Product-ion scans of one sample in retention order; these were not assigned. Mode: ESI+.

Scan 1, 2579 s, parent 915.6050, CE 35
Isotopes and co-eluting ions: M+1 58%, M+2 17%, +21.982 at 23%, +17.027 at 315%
335.241 (131), 467.282 (356), 502.944 (346), 505.336 (156), 533.971 (74), 579.281 (124), 595.297 (95), 613.440 (98), 626.563 (252), 647.309 (177), 655.697 (105), 705.365 (924), 706.458 (420), 754.291 (137), 785.261 (999), 797.426 (52), 830.742 (183), 836.935 (373), 878.844 (70), 897.563 (524)

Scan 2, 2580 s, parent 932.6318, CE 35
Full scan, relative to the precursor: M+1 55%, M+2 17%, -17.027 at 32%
313.384 (176), 335.245 (203), 573.506 (394), 591.225 (999), 735.311 (64)

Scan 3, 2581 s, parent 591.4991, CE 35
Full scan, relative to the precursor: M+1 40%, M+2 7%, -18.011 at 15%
243.213 (92), 261.193 (357), 279.280 (54), 313.269 (670), 317.302 (183), 335.318 (632), 573.392 (999)

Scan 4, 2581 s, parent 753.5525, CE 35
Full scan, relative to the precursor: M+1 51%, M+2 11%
313.293 (147), 405.458 (133), 439.420 (97), 459.450 (104), 461.260 (190), 479.449 (95), 527.332 (452), 587.689 (186), 591.357 (147), 593.536 (134), 610.367 (171), 611.587 (195), 612.430 (102), 629.335 (194), 655.643 (122), 670.955 (105), 675.436 (447), 699.323 (169), 717.583 (121), 732.233 (184), 734.425 (391), 735.366 (999)

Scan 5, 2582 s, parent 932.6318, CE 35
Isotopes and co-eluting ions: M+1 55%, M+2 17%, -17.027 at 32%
335.212 (236), 407.415 (65), 494.445 (58), 497.325 (100), 505.505 (70), 519.271 (73), 564.693 (59), 573.521 (253), 574.536 (145), 591.332 (999), 592.116 (178), 653.520 (208), 655.268 (129), 681.349 (209), 683.327 (343), 689.158 (69), 694.908 (95), 811.073 (96), 880.244 (94), 913.063 (131), 914.923 (193), 915.679 (84)

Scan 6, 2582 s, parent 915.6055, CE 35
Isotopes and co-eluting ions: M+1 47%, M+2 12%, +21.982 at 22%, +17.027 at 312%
520.432 (144), 525.574 (244), 526.326 (189), 564.506 (108), 610.757 (146), 613.218 (509), 632.862 (134), 634.750 (173), 704.980 (452), 705.589 (446), 706.455 (134), 753.731 (117), 776.667 (222), 822.480 (558), 830.997 (136), 852.560 (132), 855.732 (232), 856.504 (130), 879.788 (260), 894.866 (205), 896.567 (165), 897.524 (999)

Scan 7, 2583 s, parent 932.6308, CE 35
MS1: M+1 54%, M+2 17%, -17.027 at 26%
313.227 (193), 335.283 (200), 573.386 (360), 591.212 (999), 735.307 (68)

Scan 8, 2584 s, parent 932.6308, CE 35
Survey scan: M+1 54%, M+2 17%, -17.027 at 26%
313.253 (265), 335.181 (201), 531.442 (145), 573.341 (582), 574.159 (104), 591.137 (999), 592.212 (259), 653.389 (321), 654.497 (166), 655.539 (473), 681.384 (271), 682.511 (104), 716.504 (88), 728.093 (77), 735.464 (79), 755.815 (88), 771.682 (172), 851.326 (82), 852.204 (85), 896.108 (107), 914.713 (113), 915.663 (100)

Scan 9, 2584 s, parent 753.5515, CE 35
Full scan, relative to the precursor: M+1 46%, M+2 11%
405.326 (168), 443.525 (68), 455.312 (69), 461.282 (78), 495.103 (118), 497.402 (113), 515.215 (103), 527.347 (91), 565.458 (94), 572.447 (101), 573.346 (82), 591.622 (130), 611.621 (129), 633.256 (66), 675.393 (167), 699.392 (207), 717.437 (216), 732.303 (84), 733.388 (119), 734.501 (352), 735.437 (999), 736.201 (138)

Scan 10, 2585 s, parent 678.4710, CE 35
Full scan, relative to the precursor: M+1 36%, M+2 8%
193.040 (220), 218.998 (257), 368.724 (349), 422.251 (999), 440.147 (229), 495.504 (290), 496.223 (833), 503.834 (300), 537.855 (359), 607.551 (387), 611.322 (296), 612.884 (307), 614.122 (442), 615.842 (259), 618.532 (674), 620.260 (358), 638.065 (245), 642.300 (381), 649.308 (314), 659.537 (627), 660.444 (889), 661.231 (544)

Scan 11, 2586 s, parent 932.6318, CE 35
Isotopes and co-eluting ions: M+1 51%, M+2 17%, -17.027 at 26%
313.310 (192), 335.262 (190), 573.425 (341), 591.231 (999), 735.442 (62)

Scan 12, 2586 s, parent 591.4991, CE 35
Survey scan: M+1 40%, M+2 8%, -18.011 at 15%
243.262 (101), 261.279 (337), 313.381 (741), 317.258 (183), 335.164 (667), 573.346 (999)

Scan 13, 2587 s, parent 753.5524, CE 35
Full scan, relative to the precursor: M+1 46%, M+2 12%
249.296 (85), 351.341 (116), 359.371 (134), 369.048 (85), 405.461 (91), 443.356 (91), 497.347 (204), 535.418 (218), 591.478 (265), 592.448 (247), 593.456 (179), 594.568 (156), 607.287 (145), 609.591 (102), 611.211 (261), 657.462 (98), 670.252 (100), 671.246 (101), 721.338 (95), 732.365 (224), 734.431 (610), 735.455 (999)

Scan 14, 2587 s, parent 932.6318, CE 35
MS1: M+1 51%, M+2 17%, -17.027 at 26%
313.348 (398), 335.345 (135), 469.414 (94), 573.379 (284), 574.290 (162), 579.740 (95), 581.682 (90), 591.324 (999), 592.595 (189), 603.987 (114), 653.442 (360), 655.549 (135), 681.478 (173), 683.444 (100), 684.384 (177), 735.386 (230), 796.905 (103), 815.571 (178), 879.604 (100), 907.806 (97), 913.353 (160), 915.465 (308)

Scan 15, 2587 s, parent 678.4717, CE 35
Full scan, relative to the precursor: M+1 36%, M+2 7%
280.969 (169), 290.060 (204), 346.073 (159), 360.150 (354), 409.310 (128), 421.326 (183), 422.327 (999), 478.073 (384), 495.843 (228), 496.467 (575), 499.403 (289), 548.560 (283), 552.194 (139), 579.903 (193), 584.487 (133), 586.592 (287), 619.609 (193), 645.602 (236), 647.182 (336), 659.366 (250), 660.376 (773), 661.194 (762)

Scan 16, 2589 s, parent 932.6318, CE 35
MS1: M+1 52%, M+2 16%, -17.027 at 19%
313.319 (195), 335.377 (199), 573.428 (376), 591.229 (999), 735.240 (80)

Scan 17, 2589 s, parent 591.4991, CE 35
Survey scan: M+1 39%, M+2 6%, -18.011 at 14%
243.258 (73), 261.201 (312), 313.334 (692), 317.354 (195), 335.316 (659), 573.386 (999)

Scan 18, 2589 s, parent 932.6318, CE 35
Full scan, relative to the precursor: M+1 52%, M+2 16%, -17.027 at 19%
313.287 (91), 335.403 (161), 521.884 (62), 573.436 (236), 574.320 (82), 590.526 (130), 591.276 (999), 592.247 (95), 653.492 (140), 655.315 (124), 658.344 (46), 681.333 (187), 735.220 (138), 751.213 (110), 753.622 (52), 771.568 (46), 802.354 (45), 840.580 (42), 860.002 (50), 913.550 (73), 915.352 (78)

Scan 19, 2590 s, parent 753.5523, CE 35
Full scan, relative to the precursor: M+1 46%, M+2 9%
297.258 (125), 404.900 (178), 481.787 (164), 497.230 (242), 509.330 (138), 517.039 (148), 522.816 (137), 587.202 (131), 593.569 (176), 594.356 (259), 603.542 (159), 611.375 (393), 612.214 (257), 623.213 (209), 675.308 (254), 699.563 (219), 703.179 (125), 717.131 (353), 732.415 (179), 733.366 (284), 734.751 (507), 735.499 (999)

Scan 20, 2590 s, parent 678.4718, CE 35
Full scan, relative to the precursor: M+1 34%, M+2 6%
363.200 (112), 370.226 (107), 377.252 (164), 421.771 (253), 422.382 (999), 478.411 (272), 481.068 (109), 495.526 (318), 496.337 (566), 505.385 (164), 528.681 (110), 538.181 (202), 562.305 (173), 587.866 (195), 594.923 (283), 613.277 (163), 634.751 (130), 648.469 (135), 651.223 (118), 659.829 (144), 660.450 (228), 661.150 (289)

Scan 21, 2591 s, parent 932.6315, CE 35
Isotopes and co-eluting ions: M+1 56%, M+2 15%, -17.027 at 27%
313.338 (200), 335.286 (237), 573.476 (405), 590.682 (111), 591.287 (999), 735.339 (89)

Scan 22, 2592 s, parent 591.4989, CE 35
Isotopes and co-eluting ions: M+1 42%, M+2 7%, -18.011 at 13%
243.202 (71), 261.200 (337), 313.253 (681), 317.382 (170), 335.295 (648), 573.376 (999)

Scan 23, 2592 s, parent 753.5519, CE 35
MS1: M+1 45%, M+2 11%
341.230 (86), 364.837 (80), 527.461 (122), 581.389 (97), 591.577 (275), 593.645 (214), 610.472 (157), 611.150 (96), 612.381 (391), 619.517 (80), 675.218 (231), 687.630 (126), 688.631 (94), 699.537 (159), 717.013 (124), 717.639 (129), 720.533 (131), 721.447 (153), 732.233 (208), 733.527 (139), 734.653 (359), 735.437 (999)

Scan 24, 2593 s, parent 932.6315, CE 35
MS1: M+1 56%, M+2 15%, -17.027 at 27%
261.266 (106), 313.197 (187), 335.320 (204), 366.267 (93), 573.585 (142), 574.377 (77), 589.196 (121), 591.251 (999), 592.166 (70), 641.253 (69), 652.665 (107), 653.585 (224), 655.515 (279), 681.422 (273), 682.404 (114), 683.428 (152), 702.499 (89), 735.191 (179), 771.594 (224), 807.582 (140), 847.320 (105), 914.633 (83)

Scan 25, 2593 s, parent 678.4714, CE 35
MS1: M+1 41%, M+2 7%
320.268 (275), 340.754 (225), 351.243 (280), 392.350 (251), 405.379 (434), 422.134 (959), 425.669 (279), 447.497 (257), 478.349 (542), 495.365 (304), 496.300 (304), 510.369 (414), 536.057 (270), 585.577 (243), 613.360 (355), 615.287 (430), 618.111 (466), 632.179 (262), 633.677 (220), 659.854 (999), 660.600 (968), 661.371 (852)

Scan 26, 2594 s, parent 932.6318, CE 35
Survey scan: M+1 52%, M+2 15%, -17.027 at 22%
313.308 (188), 335.325 (188), 573.423 (332), 591.228 (999), 735.333 (77)

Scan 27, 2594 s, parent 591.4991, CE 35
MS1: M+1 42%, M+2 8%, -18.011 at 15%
243.147 (100), 261.211 (323), 279.249 (45), 313.306 (761), 317.219 (185), 335.231 (675), 573.384 (999)

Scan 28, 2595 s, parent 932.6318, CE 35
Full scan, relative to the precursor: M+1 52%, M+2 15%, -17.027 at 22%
335.237 (266), 349.193 (89), 459.689 (55), 573.117 (297), 574.135 (233), 574.827 (60), 591.093 (999), 592.081 (111), 613.557 (104), 622.188 (48), 653.436 (207), 654.298 (53), 655.141 (141), 681.392 (286), 704.612 (162), 717.107 (64), 735.533 (458), 771.435 (427), 816.471 (49), 893.707 (109), 897.531 (147), 913.827 (49)

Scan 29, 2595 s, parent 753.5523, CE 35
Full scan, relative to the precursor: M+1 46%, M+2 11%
313.246 (232), 405.389 (246), 435.681 (152), 463.866 (162), 483.681 (172), 519.434 (149), 571.294 (203), 591.651 (356), 592.403 (260), 593.562 (258), 594.663 (390), 611.437 (539), 612.342 (152), 633.601 (176), 655.509 (187), 675.330 (701), 699.608 (332), 717.315 (462), 733.055 (504), 734.503 (801), 735.420 (999), 736.045 (275)

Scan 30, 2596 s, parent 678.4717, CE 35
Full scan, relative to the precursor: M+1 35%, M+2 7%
336.378 (211), 347.068 (290), 365.339 (298), 371.310 (236), 422.257 (652), 426.209 (328), 465.200 (288), 470.775 (260), 478.315 (999), 495.481 (605), 496.487 (747), 506.703 (219), 531.120 (240), 544.871 (219), 555.216 (395), 610.781 (701), 618.194 (350), 636.973 (230), 646.573 (281), 659.340 (335), 660.585 (809), 661.308 (649)

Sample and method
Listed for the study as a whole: Physcomitrium patens, blank sample
MS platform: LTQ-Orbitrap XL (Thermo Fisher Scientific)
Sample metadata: treatment: 18O treatment; tissue: gametophore; strain: Gransden
Data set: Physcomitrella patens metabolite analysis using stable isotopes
